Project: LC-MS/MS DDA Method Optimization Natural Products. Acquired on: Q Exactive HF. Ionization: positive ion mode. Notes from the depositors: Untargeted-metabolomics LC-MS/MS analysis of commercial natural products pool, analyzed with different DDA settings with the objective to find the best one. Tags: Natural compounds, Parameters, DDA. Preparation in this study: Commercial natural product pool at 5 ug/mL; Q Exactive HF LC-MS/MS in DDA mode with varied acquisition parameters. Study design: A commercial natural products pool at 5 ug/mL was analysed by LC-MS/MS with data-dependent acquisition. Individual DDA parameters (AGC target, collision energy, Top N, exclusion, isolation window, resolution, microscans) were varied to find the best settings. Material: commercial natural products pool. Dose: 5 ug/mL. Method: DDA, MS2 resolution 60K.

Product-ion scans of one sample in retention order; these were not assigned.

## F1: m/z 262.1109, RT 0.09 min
m/z	239.0949	221.0841	91.0579	73.0474
Relative intensity	1000	103	526	500

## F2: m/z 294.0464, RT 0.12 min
m/z	294.0461	287.0255	285.0096	284.0256	271.0303	270.9933	269.0146	268.9781	224.9839	73.0474
Relative intensity	218	48	406	44	368	53	1000	84	62	72

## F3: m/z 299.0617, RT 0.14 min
m/z	285.0350	285.0271	283.0479	268.9960	268.9786	225.0431	222.8246	180.0753	91.0578	73.0474
Relative intensity	186	1000	274	402	212	249	531	200	341	215

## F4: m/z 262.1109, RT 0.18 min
m/z	239.0949	224.1879	223.0636	221.0844	91.0579	73.0474
Relative intensity	1000	54	41	133	542	468

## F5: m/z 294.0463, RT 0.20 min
m/z	294.0462	287.0251	285.0096	284.0256	271.0302	270.9937	269.0146	268.9782	266.9987	239.0947
Relative intensity	252	48	418	72	315	51	1000	73	75	49

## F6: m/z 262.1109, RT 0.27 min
m/z	239.0949	221.0843	91.0579	73.0474
Relative intensity	1000	88	507	441

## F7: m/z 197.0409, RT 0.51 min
m/z	197.0407	192.0353	174.0247	156.0141
Relative intensity	761	535	1000	99

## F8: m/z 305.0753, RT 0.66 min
m/z	305.0755	229.0119	220.0227	218.0435	201.0170	190.9961	177.0170	176.0329	175.0013	159.0064
Relative intensity	401	411	485	412	382	277	859	500	723	1000

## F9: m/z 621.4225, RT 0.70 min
m/z	185.1593	183.1623	147.1856	74.0970
Relative intensity	125	549	118	1000

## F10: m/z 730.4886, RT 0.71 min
m/z	292.2279	218.0821	218.0755	185.1592	183.1623	147.1856	74.0970
Relative intensity	53	45	73	183	992	174	1000

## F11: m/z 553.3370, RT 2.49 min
m/z	462.8223	400.2903	327.2012	303.3326	303.3242	233.8242	220.9327	220.9263	74.0970	72.9371
Relative intensity	56	136	152	58	82	56	94	242	1000	57

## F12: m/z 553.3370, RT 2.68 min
m/z	400.2900	327.2014	308.6755	303.3309	286.9179	283.7255	258.0568	224.2306	224.2028	74.0970
Relative intensity	174	81	67	74	72	67	70	64	101	1000

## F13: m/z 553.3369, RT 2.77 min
m/z	371.1955	334.7583	327.2020	303.3245	297.9334	277.0404	254.1011	217.2129	217.2066	74.0970
Relative intensity	64	65	104	175	68	63	72	249	737	1000

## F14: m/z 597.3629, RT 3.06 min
m/z	444.3169	371.2275	89.0601	74.0970	57.0706
Relative intensity	85	102	43	1000	52

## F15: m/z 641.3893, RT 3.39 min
m/z	620.7106	488.3415	415.2537	380.9524	303.3279	223.1449	223.1387	182.9960	121.0860	74.0970
Relative intensity	59	125	107	63	103	87	165	55	58	1000

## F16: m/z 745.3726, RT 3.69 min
m/z	355.2014	212.1281	144.0808
Relative intensity	1000	166	301

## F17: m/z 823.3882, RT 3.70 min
m/z	355.2015	303.3314	212.1281	144.0808
Relative intensity	1000	62	130	261

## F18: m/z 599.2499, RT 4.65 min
m/z	599.2499	581.2386	555.2236	540.2001	497.1946	471.1795	466.1762	406.1541	234.1278	224.2294
Relative intensity	1000	43	211	36	64	68	258	101	74	36

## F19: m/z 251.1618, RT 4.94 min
m/z	251.1617	227.9982	224.2461	224.2402	213.9825	209.9875	157.9928	130.9819	95.0860	59.0498
Relative intensity	1000	334	63	36	75	44	72	47	40	319

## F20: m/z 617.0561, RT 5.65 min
m/z	381.0082	362.9976	353.0133	337.0184	335.0027	307.0080	220.1569
Relative intensity	553	368	1000	250	127	324	53

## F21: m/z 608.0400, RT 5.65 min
m/z	354.9898	330.9900	326.9951	312.9791	311.0001	303.3297	299.0001	224.2418	224.2355	89.0603
Relative intensity	1000	860	918	395	855	96	150	78	179	87

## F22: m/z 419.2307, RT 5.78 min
m/z	346.1417	149.0234	85.1017	74.0970	71.0862	57.0706
Relative intensity	51	130	62	1000	131	177

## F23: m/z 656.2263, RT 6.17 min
m/z	385.0365	357.0417	348.0526	305.0105	303.0312	301.0157	291.1701	287.9840	222.1151	207.0679
Relative intensity	346	129	675	408	1000	133	236	199	135	388

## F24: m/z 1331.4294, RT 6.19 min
m/z	678.2080	676.2093	633.1677	376.1843	370.0346	368.0366	303.3281	303.1677	251.1368	224.2303
Relative intensity	230	219	87	172	911	1000	91	97	123	125

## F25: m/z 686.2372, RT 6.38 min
m/z	426.0630	346.0370	329.0104	313.9869	302.0233	301.0156	291.1702	248.0943	220.0995	181.1335
Relative intensity	248	251	1000	86	141	458	98	320	90	76

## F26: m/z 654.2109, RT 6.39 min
m/z	426.0631	346.0370	344.0214	329.0105	303.0312	302.0234	301.0157	248.0943	222.1152	220.0995
Relative intensity	128	746	229	929	147	373	1000	263	96	94

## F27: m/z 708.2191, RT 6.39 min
m/z	400.0452	370.0346	368.0191	331.1626	329.0105	325.0131	303.3336	303.3230	303.1678	259.9892
Relative intensity	1000	62	127	116	776	113	68	55	64	45

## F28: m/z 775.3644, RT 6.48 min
m/z	775.3635	664.2948	618.2880	575.2460	508.2041	481.9204	405.2108	303.3322	303.3219	294.1427
Relative intensity	1000	166	94	97	125	81	156	222	125	125

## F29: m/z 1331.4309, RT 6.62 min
m/z	678.2076	676.2104	635.1656	633.1676	376.1842	370.0345	368.0366	348.1894	303.3328	303.3217
Relative intensity	303	379	135	170	192	743	1000	124	121	78

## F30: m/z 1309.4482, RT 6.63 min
m/z	638.2158	636.2176	385.0365	383.0386	355.0438	303.0312	301.0332	291.1701	209.1285	181.1335
Relative intensity	309	394	705	794	330	823	962	1000	281	369

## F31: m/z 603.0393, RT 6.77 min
m/z	603.0398	457.8738	369.2647	350.9982	303.3256	294.9437	198.0519	146.8509	118.0794	69.9145
Relative intensity	1000	45	44	207	92	50	48	50	47	45

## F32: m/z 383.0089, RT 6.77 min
m/z	383.0091	359.9925	355.9611	341.9818	327.9660	317.9822	313.9872	224.2173	189.1134	159.9981
Relative intensity	45	1000	473	302	55	42	146	99	45	49

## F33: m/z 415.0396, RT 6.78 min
m/z	350.9974	313.7513	243.2850	224.2167	205.0400	120.0276	100.0193	89.0601	74.0970
Relative intensity	1000	58	60	141	57	64	51	115	62

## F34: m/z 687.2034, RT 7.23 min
m/z	687.2029	533.7296	522.1237	398.2226	388.0756	322.1163	308.1004	303.3256	219.0597	175.0479
Relative intensity	1000	74	544	72	96	398	396	126	391	212

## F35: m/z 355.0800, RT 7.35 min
m/z	355.0798	308.9000	285.0093	242.9546	224.2108	198.9648	159.9982	91.0578	73.0475	62.9824
Relative intensity	562	56	54	1000	53	352	70	89	59	86

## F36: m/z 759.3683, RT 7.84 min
m/z	759.3676	729.3580	602.2952	572.2837	508.2112	405.2108	308.1575	248.1370	233.0897	224.2124
Relative intensity	1000	104	166	100	35	541	37	46	80	57

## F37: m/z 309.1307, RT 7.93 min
m/z	309.1307	199.8404	197.1327	186.9957	170.9755	118.8819	90.9771	84.8771	59.0498	51.0615
Relative intensity	1000	54	61	53	57	48	66	51	255	48

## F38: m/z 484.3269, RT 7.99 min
m/z	303.3326	303.3239	218.7789	101.0600	74.0970	57.0706
Relative intensity	42	63	202	148	1000	89

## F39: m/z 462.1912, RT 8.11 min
m/z	389.1018	255.0652	107.0495	74.0970	57.0706
Relative intensity	752	791	185	1000	85

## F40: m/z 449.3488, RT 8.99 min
m/z	376.2592	302.1861	293.1858	74.0970	57.0706
Relative intensity	976	84	42	1000	123

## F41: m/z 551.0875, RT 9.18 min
m/z	461.8743	452.7350	392.1567	365.1383	303.3260	295.3141	228.1021	151.1033	72.0295
Relative intensity	51	49	42	1000	180	44	45	41	51

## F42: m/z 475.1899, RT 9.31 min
m/z	475.1896	453.5014	445.3351	427.3189	342.3334	303.3279	301.8677	218.1194	218.1130	85.0105
Relative intensity	1000	59	55	65	55	154	55	151	400	54

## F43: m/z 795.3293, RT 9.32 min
m/z	749.3239	727.3424	630.2900	584.2842	541.2421	474.1999	460.2163	413.1767	391.1950	294.1422
Relative intensity	59	1000	151	174	66	114	57	72	195	104

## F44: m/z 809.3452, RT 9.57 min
m/z	763.3401	741.3579	630.2896	584.2843	541.2424	474.2316	474.2000	427.1926	405.2106	294.1423
Relative intensity	69	1000	141	149	52	69	95	60	169	76

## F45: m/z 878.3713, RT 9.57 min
m/z	763.3406	742.3615	741.3578	630.2895	584.2841	474.2319	474.2002	427.1929	405.2107	294.1423
Relative intensity	76	172	1000	132	126	62	77	69	156	76

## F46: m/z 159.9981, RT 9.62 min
m/z	159.9981	136.9705	135.9455	132.0638	132.0445	129.9514	117.9597	76.9335	56.9355	55.9351
Relative intensity	1000	28	18	65	176	23	28	51	27	48

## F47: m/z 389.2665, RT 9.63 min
m/z	389.2657	371.3867	350.7101	303.3288	254.9627	228.2335	224.2307	184.8888	119.9128	93.0703
Relative intensity	1000	42	39	38	38	35	69	61	35	44

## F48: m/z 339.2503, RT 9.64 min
m/z	339.2504	324.0524	321.1823	300.2790	224.2283	176.8104	127.9328	81.0704	69.0704	67.0548
Relative intensity	1000	66	103	40	105	41	38	51	39	45

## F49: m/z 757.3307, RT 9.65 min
m/z	757.3289	646.2635	533.2761	468.9635	421.1842	303.3310	226.9513	158.9640	119.9633	90.9771
Relative intensity	1000	218	69	73	111	157	210	392	68	463

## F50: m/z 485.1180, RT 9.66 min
m/z	417.1306	303.3242	90.9771	75.1004	74.0970
Relative intensity	558	124	1000	69	269

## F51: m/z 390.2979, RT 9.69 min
m/z	390.2977	378.0573	372.2874	319.6547	229.1040	224.2322	224.2259	90.9771	74.0970	57.0705
Relative intensity	1000	11	23	11	12	38	13	13	128	22

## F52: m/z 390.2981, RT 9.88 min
m/z	390.2979	303.3270	256.9599	243.8687	237.9790	220.7460	181.9821	123.1231	87.8782	74.0970
Relative intensity	1000	41	27	24	29	91	26	27	29	172

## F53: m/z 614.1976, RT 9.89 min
m/z	609.2198	538.5011	398.8580	297.6902	224.2405	178.1588	138.1635	87.0446	74.0970	57.0705
Relative intensity	56	56	55	52	120	53	65	114	1000	145

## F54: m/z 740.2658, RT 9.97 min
m/z	740.2651	681.2516	680.2437	594.2069	467.0950	439.1000	438.0921	318.0346	317.0269	316.0191
Relative intensity	719	525	1000	423	387	507	477	500	499	386

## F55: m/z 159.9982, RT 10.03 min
m/z	159.9982	135.9699	132.0638	132.0446	118.9600	118.0735	91.9804	66.0883	56.0502	55.9352
Relative intensity	1000	14	46	132	35	15	15	11	18	12

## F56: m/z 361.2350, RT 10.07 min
m/z	361.2348	346.0836	333.1121	331.0602	329.0808	318.0887	303.0653	290.0941	218.1582	62.9824
Relative intensity	1000	127	648	83	72	281	157	35	45	43

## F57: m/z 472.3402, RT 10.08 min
m/z	303.3308	299.1622	199.0731	159.8690	147.1857	119.9994	101.0965	74.0970	64.9780	57.0706
Relative intensity	162	99	227	64	61	62	123	1000	119	251

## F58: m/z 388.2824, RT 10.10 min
m/z	388.2820	303.3286	252.8765	219.0535	219.0468	184.8893	129.8368	118.9886	89.0603	74.0970
Relative intensity	1000	45	44	51	87	112	18	19	33	153

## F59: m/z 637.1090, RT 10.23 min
m/z	637.1087	487.6504	439.3857	333.9987	303.3327	303.3227	241.1706	159.9980	91.0581	90.9772
Relative intensity	1000	16	16	16	31	33	16	42	19	24

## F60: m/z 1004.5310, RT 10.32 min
m/z	936.5443	636.3118	453.2246	429.2610	409.2348	397.2349	214.0451	213.0372	209.0421	174.0502
Relative intensity	1000	189	91	174	222	232	140	101	93	112
